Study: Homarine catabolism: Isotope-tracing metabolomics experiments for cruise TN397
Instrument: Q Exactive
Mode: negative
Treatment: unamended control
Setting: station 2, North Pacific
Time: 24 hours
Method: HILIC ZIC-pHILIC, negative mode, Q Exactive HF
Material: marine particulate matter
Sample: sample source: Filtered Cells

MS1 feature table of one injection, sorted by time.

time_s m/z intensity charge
956 240.8710 8.3e4 -
956 238.8702 7.2e4 -
956 85.0032 6.1e4 -
956 96.0192 6.1e4 -
956 165.0410 5.8e4 -
956 239.8715 5.4e4 -
957 174.0667 1.2e5 -
957 61.0362 7.7e4 -
957 123.0384 5.8e4 -
957 164.0652 5.5e4 -
957 149.0826 4.7e4 -
958 234.8723 5.2e4 -
960 237.0895 5.0e4 -
960 61.0430 4.9e4 -
961 112.0506 5.8e4 -
961 217.0730 4.8e4 -
964 76.9902 1.6e5 -
964 232.0843 5.3e4 -
965 80.9157 2.2e5 -
965 61.0032 2.1e5 -
965 78.9177 1.8e5 -
965 166.0616 1.5e5 -
965 150.0301 1.3e5 -
965 149.0349 6.9e4 -
965 123.0303 5.6e4 -
965 187.0734 5.0e4 -
966 175.0620 3.7e5 -
966 121.0398 3.3e5 -
966 189.0778 2.8e5 -
966 108.0557 1.9e5 -
966 138.0301 1.6e5 -
966 160.0622 1.4e5 -
966 110.0237 1.2e5 -
966 147.0304 9.7e4 -
966 228.0891 9.6e4 -
966 155.0356 8.3e4 -
966 229.0844 6.4e4 -
966 180.0774 6.2e4 -
966 188.0938 5.9e4 -
967 135.0668 1.4e5 -
967 117.0198 1.4e5 -
967 255.1003 6.9e4 -
967 103.0291 5.4e4 -
967 114.0551 4.8e4 -
969 114.9331 4.9e4 -
970 61.0360 1.0e5 -
970 157.0115 6.3e4 -
971 126.0300 8.0e4 -
973 162.0303 5.1e4 -
973 215.0937 4.7e4 -
973 122.0544 4.7e4 -
974 107.0241 4.5e5 -
974 119.0241 2.1e5 -
974 166.0537 1.8e5 -
974 107.0370 1.1e5 -
974 95.0604 1.0e5 -
974 176.0573 6.4e4 -
974 219.0886 4.8e4 -
975 230.1048 7.4e4 -
975 211.0735 5.2e4 -
975 164.0653 4.9e4 -
976 61.0174 5.6e5 -
978 214.0806 6.3e4 -
981 228.0701 5.4e4 -
982 164.9389 4.9e4 -
985 61.0165 5.4e5 -
985 61.9982 1.4e5 -
985 61.0269 8.5e4 -
985 158.0353 5.6e4 -
986 187.0621 1.9e5 -
986 133.0398 1.9e5 -
986 204.0888 7.1e4 -
986 188.0937 7.0e4 -
986 213.0891 6.9e4 -
986 158.0717 6.9e4 -
986 211.0735 5.8e4 -
986 196.0625 5.5e4 -
986 199.0621 5.2e4 -
986 176.0825 5.0e4 -
986 119.0434 4.6e4 -
987 93.0083 3.4e5 -
987 115.0292 7.7e4 -
987 117.0448 7.2e4 -
987 119.0353 6.2e4 -
987 239.1055 5.8e4 -
987 169.0514 5.7e4 -
987 190.0617 5.3e4 -
987 232.0841 5.2e4 -
988 81.0447 6.0e5 -
988 122.0350 5.9e5 -
988 66.0085 5.7e5 -
988 76.9869 5.7e5 -
988 95.0240 5.6e5 -
988 121.0510 5.3e5 -
988 160.0510 1.8e5 -
988 135.0555 1.6e5 -
988 96.0080 1.6e5 -
988 117.0198 1.1e5 -
988 135.0192 6.8e4 -
988 226.0734 5.5e4 -
988 164.0652 5.1e4 -
988 178.0729 5.1e4 -
988 229.0844 4.7e4 -
988 153.0411 4.7e4 -
989 84.0192 1.7e5 -
989 76.0028 1.6e5 -
989 228.0890 9.6e4 -
989 61.0270 8.1e4 -
989 165.0407 5.2e4 -
989 109.0509 5.2e4 -
989 61.0365 5.1e4 -
990 93.0277 5.0e4 -
996 214.0798 4.9e4 -
1004 180.9577 6.4e4 -
1005 117.9277 1.0e5 -
1006 95.0240 5.1e5 -
1006 121.0398 2.7e5 -
1006 140.0456 1.8e5 -
1006 161.0462 1.7e5 -
1006 173.0827 1.7e5 -
1006 94.0287 1.5e5 -
1006 135.0554 1.5e5 -
1006 138.0300 1.3e5 -
1006 97.0033 7.4e4 -
1006 155.0357 6.2e4 -
1006 196.0625 6.0e4 -
1006 158.0352 5.5e4 -
1006 243.0998 5.3e4 -
1006 80.0107 5.2e4 -
1006 93.0196 5.0e4 -
1009 213.0736 7.3e4 -
1010 122.0349 5.2e5 -
1010 134.8938 2.6e5 -
1010 198.0783 1.3e5 -
1010 194.9296 6.8e4 -
1010 136.8909 6.3e4 -
1010 227.0582 5.3e4 -
1010 123.0303 4.7e4 -
1011 61.0019 1.7e5 -
1011 172.0622 1.3e5 -
1011 156.0560 8.8e4 -
1011 216.0890 8.3e4 -
1011 172.9574 6.1e4 -
1011 143.0354 5.7e4 -
1011 119.0353 5.6e4 -
1011 68.0242 5.5e4 -
1011 61.0430 5.0e4 -
1012 81.0447 5.8e5 -
1012 76.9869 5.0e5 -
1012 174.0667 8.0e4 -
1012 61.0358 6.3e4 -
1012 199.0736 5.1e4 -
1012 84.0444 4.8e4 -
1013 111.0554 3.7e5 -
1013 87.0440 2.6e5 -
1013 69.0082 2.1e5 -
1013 94.0036 1.3e5 -
1013 135.0303 1.0e5 -
1013 160.0622 9.4e4 -
1013 147.0304 8.2e4 -
1013 137.0541 5.5e4 -
1013 96.0193 5.5e4 -
1013 80.0242 5.3e4 -
1013 61.0102 5.4e4 -
1017 61.0175 3.7e5 -
1017 149.9619 4.8e4 -
1018 61.0166 4.8e5 -
1018 76.9869 3.4e5 -
1023 76.9869 4.6e5 -
1023 65.9974 2.5e5 -
1023 115.0503 5.5e4 -
1024 82.0399 6.1e5 -
1024 66.0085 3.5e5 -
1024 152.0458 1.4e5 -
1024 84.0192 1.3e5 -
1026 61.0174 4.9e5 -
1027 91.0210 2.3e5 -
1027 61.0268 6.6e4 -
1029 76.9868 2.4e5 -
1031 141.0661 4.9e4 -
1032 100.9846 1.3e5 -
1032 61.9982 9.8e4 -
1033 209.0089 3.4e5 -
1033 61.0041 7.6e4 -
1034 61.0166 4.7e5 -
1034 134.9810 8.9e4 -
1034 61.0274 6.5e4 -
1035 61.0175 3.5e5 -
1035 165.0187 1.1e5 -
1037 105.0448 5.7e5 -
1037 120.0557 5.4e5 -
1037 159.0669 2.8e5 -
1037 186.0781 1.9e5 -
1037 189.0778 1.8e5 -
1037 173.0826 1.3e5 -
1037 108.0557 1.3e5 -
1037 140.0457 1.2e5 -
1037 140.9647 1.2e5 -
1037 198.0783 1.2e5 -
1037 205.0729 6.4e4 -
1037 179.0571 5.8e4 -
1037 158.0716 5.4e4 -
1037 193.0728 5.1e4 -
1037 196.0625 4.7e4 -
1038 131.0355 4.5e5 -
1038 118.0401 3.6e5 -
1038 90.0087 3.3e5 -
1038 157.0512 3.1e5 -
1038 171.0670 2.6e5 -
1038 116.0244 1.6e5 -
1038 120.0193 9.2e4 -
1038 156.0560 7.0e4 -
1038 185.0828 5.9e4 -
1038 117.0199 5.8e4 -
1038 147.0304 5.0e4 -
1039 164.0459 8.9e4 -
1039 204.0889 5.8e4 -
1039 158.0352 5.4e4 -
1039 200.0574 5.2e4 -
1040 132.9834 3.2e5 -
1046 98.9548 1.6e5 -
1047 61.0011 3.0e5 -
1047 98.9658 6.0e5 -
1047 61.0056 6.0e4 -
1048 82.0287 4.9e5 -
1048 61.0172 4.5e5 -
1048 108.0193 3.2e5 -
1048 76.9868 2.5e5 -
1048 134.8937 2.3e5 -
1048 84.0192 1.5e5 -
1048 172.0622 1.5e5 -
1048 136.8908 9.9e4 -
1048 61.0358 9.5e4 -
1048 137.0461 9.3e4 -
1048 61.0268 8.1e4 -
1048 214.0804 7.5e4 -
1048 114.9330 6.2e4 -
1048 97.0033 5.4e4 -
1048 148.0622 4.9e4 -
1049 120.0557 5.0e5 -
1049 122.0350 4.7e5 -
1049 105.0448 4.4e5 -
1049 131.0355 4.2e5 -
1049 121.0510 4.1e5 -
1049 163.0619 4.0e5 -
1049 130.0402 4.0e5 -
1049 134.0351 3.9e5 -
1049 107.0240 3.5e5 -
1049 93.0083 3.1e5 -
1049 118.0401 3.0e5 -
1049 150.0666 3.0e5 -
1049 90.0087 2.9e5 -
1049 157.0513 2.8e5 -
1049 171.0670 2.4e5 -
1049 121.0398 2.2e5 -
1049 159.0670 2.1e5 -
1049 175.0620 2.0e5 -
1049 162.0667 1.9e5 -
1049 144.0559 1.5e5 -
1049 189.0778 1.5e5 -
1049 119.0241 1.3e5 -
1049 187.0621 1.3e5 -
1049 140.0457 1.3e5 -
1049 117.9277 1.3e5 -
1049 177.0777 1.1e5 -
1049 138.0300 1.0e5 -
1049 108.0557 9.1e4 -
1049 202.0732 8.0e4 -
1049 156.0560 5.8e4 -
1050 99.9247 5.3e4 -
1051 194.9056 1.2e5 -
1052 76.9902 1.9e5 -
1052 171.1384 5.7e4 -
1056 61.0365 6.3e4 -
1056 222.9298 5.5e4 -
1059 149.9619 4.9e4 -
1060 136.0508 4.4e5 -
1060 122.0350 4.1e5 -
1060 145.0512 4.1e5 -
1060 76.9869 4.0e5 -
1060 148.0509 3.9e5 -
1060 66.0085 3.6e5 -
1060 107.0240 2.6e5 -
1060 108.0193 2.6e5 -
1060 150.0665 2.3e5 -
1060 125.0347 1.7e5 -
1060 152.0458 1.1e5 -
1060 137.0460 6.3e4 -
1060 94.0036 6.2e4 -
1060 73.0157 4.9e4 -
1061 134.0351 3.0e5 -
1061 107.0434 2.6e5 -
1061 90.0087 1.7e5 -
1061 175.0619 1.6e5 -
1061 79.0290 5.3e4 -
1061 178.0617 5.0e4 -
1061 184.0624 5.0e4 -
1063 98.9548 1.8e5 -
1063 112.9362 1.6e5 -
1064 61.0269 7.3e4 -
1064 214.9336 5.3e4 -
1064 61.0174 4.8e5 -
1064 164.9388 5.1e4 -
1067 93.0083 2.1e5 -
1067 108.0193 1.6e5 -
1067 73.0158 4.8e4 -
1068 61.0166 5.5e5 -
1068 131.0354 3.6e5 -
1068 76.9869 2.9e5 -
1068 116.0244 1.3e5 -
1068 139.0505 8.5e4 -
1070 90.0087 2.6e5 -
1072 256.9468 4.6e4 -
1078 61.0174 2.7e5 -
1079 105.0448 5.0e5 -
1079 157.0513 3.7e5 -
1079 89.0134 2.2e5 -
1079 173.0827 1.3e5 -
1079 156.0561 7.7e4 -
1079 214.0812 5.9e4 -
1083 80.9157 4.9e5 -
1083 78.9177 4.0e5 -
1083 134.8937 2.9e5 -
1083 84.0192 2.7e5 -
1083 136.9392 2.6e5 -
1083 118.9410 2.3e5 -
1083 121.0397 2.1e5 -
1083 152.9169 1.5e5 -
1083 140.9184 6.8e4 -
1083 176.9320 6.3e4 -
1084 61.0358 1.1e5 -
1084 61.0102 5.2e4 -
1085 61.0272 7.0e4 -
1086 80.0107 5.2e4 -
1088 134.0351 5.9e5 -
1088 131.0354 5.5e5 -
1088 147.0669 3.3e5 -
1088 121.0398 3.2e5 -
1088 171.0671 2.8e5 -
1088 138.0664 2.4e5 -
1088 189.0778 2.2e5 -
1088 177.0777 2.0e5 -
1088 119.0241 1.9e5 -
1088 172.0623 1.8e5 -
1088 144.0559 1.5e5 -
1088 146.0715 1.3e5 -
1088 117.0198 1.3e5 -
1088 138.0301 1.1e5 -
1088 108.0557 1.1e5 -
1088 134.0714 1.0e5 -
1088 137.0460 9.0e4 -
1088 153.0298 7.8e4 -
1088 95.0604 7.7e4 -
1088 210.0784 7.2e4 -
1088 203.0935 7.0e4 -
1088 119.0354 7.0e4 -
1088 177.0413 5.9e4 -
1088 96.0444 5.7e4 -
1088 229.0844 5.6e4 -
1088 149.0542 5.4e4 -
1088 188.0937 4.8e4 -
1089 66.0085 5.5e5 -
1089 95.0240 5.2e5 -
1089 124.0507 4.8e5 -
1089 110.0349 4.6e5 -
1089 107.0240 4.4e5 -
1089 123.0554 4.1e5 -
1089 99.0189 3.7e5 -
1089 150.0665 3.7e5 -
1089 175.0620 3.5e5 -
1089 65.9974 3.5e5 -
1089 108.0193 3.5e5 -
1089 159.0669 3.3e5 -
1089 125.0347 2.5e5 -
1089 149.0461 2.2e5 -
1089 67.0289 1.9e5 -
1089 140.0457 1.5e5 -
1089 123.0189 1.1e5 -
1089 110.0237 9.9e4 -
1089 160.0622 9.8e4 -
1089 193.0727 8.1e4 -
1089 151.0617 8.1e4 -
1089 174.0780 6.4e4 -
1089 137.0541 6.1e4 -
1089 115.0503 5.8e4 -
1089 85.0032 5.5e4 -
1089 76.9869 4.1e5 -
1089 186.0781 2.1e5 -
1089 72.9919 1.1e5 -
1089 165.0776 1.0e5 -
1089 112.0394 9.4e4 -
1089 191.0934 7.7e4 -
1089 154.0615 7.6e4 -
1089 192.9721 5.2e4 -
1089 96.0193 4.9e4 -
1090 61.0018 2.3e5 -
1090 134.9810 1.0e5 -
1090 61.0367 8.0e4 -
1090 227.0581 5.5e4 -
1090 256.9470 4.8e4 -
